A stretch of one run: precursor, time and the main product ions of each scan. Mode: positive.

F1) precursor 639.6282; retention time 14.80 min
119.029 47
149.041 41
199.182 33
213.199 53
285.862 68
309.296 36
311.310 60
329.278 56
329.322 100
334.787 34
335.188 37
363.735 41
389.756 34
398.132 34
416.142 57
420.079 33
430.105 33
487.046 33
507.318 81
509.318 43
605.431 56
639.629 39

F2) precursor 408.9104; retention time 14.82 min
212.046 26
226.062 20
236.829 21
236.857 14
240.078 30
254.094 26
261.969 13
268.110 42
282.125 29
293.853 29
298.860 45
300.857 17
310.158 68
311.161 14
328.169 100
329.172 17
346.180 38
364.192 23
369.194 87
370.199 21
387.206 79
388.212 25

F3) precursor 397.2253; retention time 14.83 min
141.963 42
141.999 53
155.984 89
169.998 48
172.856 100
184.015 48
190.868 46
197.873 44
203.855 42
212.044 42
216.876 44
218.865 57
221.864 61
224.829 62
230.886 48
231.896 57
239.892 50
242.798 52
253.996 60
254.916 49
260.873 47
283.868 57

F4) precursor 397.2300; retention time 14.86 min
141.953 61
184.014 40
195.118 46
198.028 24
212.046 32
266.167 22
267.868 25
268.109 30
271.151 29
278.020 24
283.868 26
284.888 30
298.867 23
307.859 40
310.158 100
311.163 34
312.809 53
313.167 27
331.174 23
332.821 24
335.189 44
338.190 24

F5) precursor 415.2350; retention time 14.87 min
159.963 28
246.859 100
259.965 22
263.890 49
271.150 34
283.870 25
286.889 31
294.838 29
296.900 22
298.863 29
298.905 23
300.856 44
303.882 54
310.156 26
319.845 25
330.815 29
338.191 26
340.242 71
348.828 31
358.252 48
359.259 38
370.197 25

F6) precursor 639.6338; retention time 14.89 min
311.309 7
311.864 2
329.319 5
372.320 2
387.311 3
400.147 3
405.323 2
428.991 2
430.106 2
441.173 7
504.711 2
507.320 8
508.319 5
509.317 5
510.752 3
515.809 2
532.133 2
604.667 2
605.429 10
606.431 5
609.426 2
639.632 100

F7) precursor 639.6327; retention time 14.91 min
311.310 8
312.313 2
329.321 13
330.322 3
371.316 6
387.310 3
398.133 3
403.344 3
441.173 4
459.187 2
507.123 3
507.317 22
508.320 6
509.767 3
553.812 2
581.779 2
605.430 24
606.430 8
607.430 7
608.431 3
617.975 2
639.631 100

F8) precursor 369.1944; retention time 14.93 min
154.996 45
155.980 45
161.129 43
170.861 46
172.856 75
173.863 42
185.889 100
190.867 91
192.956 60
194.956 45
200.864 60
202.951 40
213.885 68
214.801 39
216.918 44
217.857 42
221.909 68
244.789 63
246.881 50
252.872 48
253.864 51
253.994 67

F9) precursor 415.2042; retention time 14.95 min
198.918 25
240.077 32
246.859 57
259.965 33
262.853 33
263.894 58
271.150 87
285.906 28
298.859 69
299.116 28
303.881 25
306.916 28
310.159 60
315.041 25
326.902 26
330.823 36
338.189 28
340.240 100
357.810 26
358.252 82
370.198 25
399.257 27

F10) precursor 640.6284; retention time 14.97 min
135.024 4
149.041 4
194.112 5
311.311 12
329.321 18
330.326 4
385.144 4
400.147 6
405.323 5
453.781 4
455.776 4
458.765 4
507.318 19
508.319 9
516.685 4
525.333 5
539.693 4
598.878 4
605.429 30
606.430 15
607.433 5
640.633 100

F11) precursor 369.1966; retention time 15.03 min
129.048 21
188.009 24
212.045 36
215.974 34
223.917 43
226.062 41
227.124 100
240.065 21
253.995 39
254.094 23
255.830 29
257.947 30
268.112 22
275.885 95
283.874 23
285.871 39
293.900 46
299.119 21
302.851 26
309.148 21
327.815 27
331.102 21

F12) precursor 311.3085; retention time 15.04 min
185.943 26
185.979 25
217.903 32
222.953 26
249.857 33
250.899 28
254.863 65
256.259 57
265.857 100
267.853 37
268.906 34
269.846 33
270.279 35
272.878 47
273.027 26
277.016 25
279.231 64
283.868 32
286.919 32
290.888 65
293.208 27
295.228 34

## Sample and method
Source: Aspergillus niger
MS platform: impact II
Study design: Aspergillus niger ATCC 1015 was grown in three different media (YPD, AF6 and EG:JM) to compare its metabolite profiles.
Run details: medium: AF6; strain: ATCC 1015
Dataset: Aspergillus niger ATCC 1015 in different media
Keywords: Aspergillus niger ATCC 1015, Aspergillus
Repository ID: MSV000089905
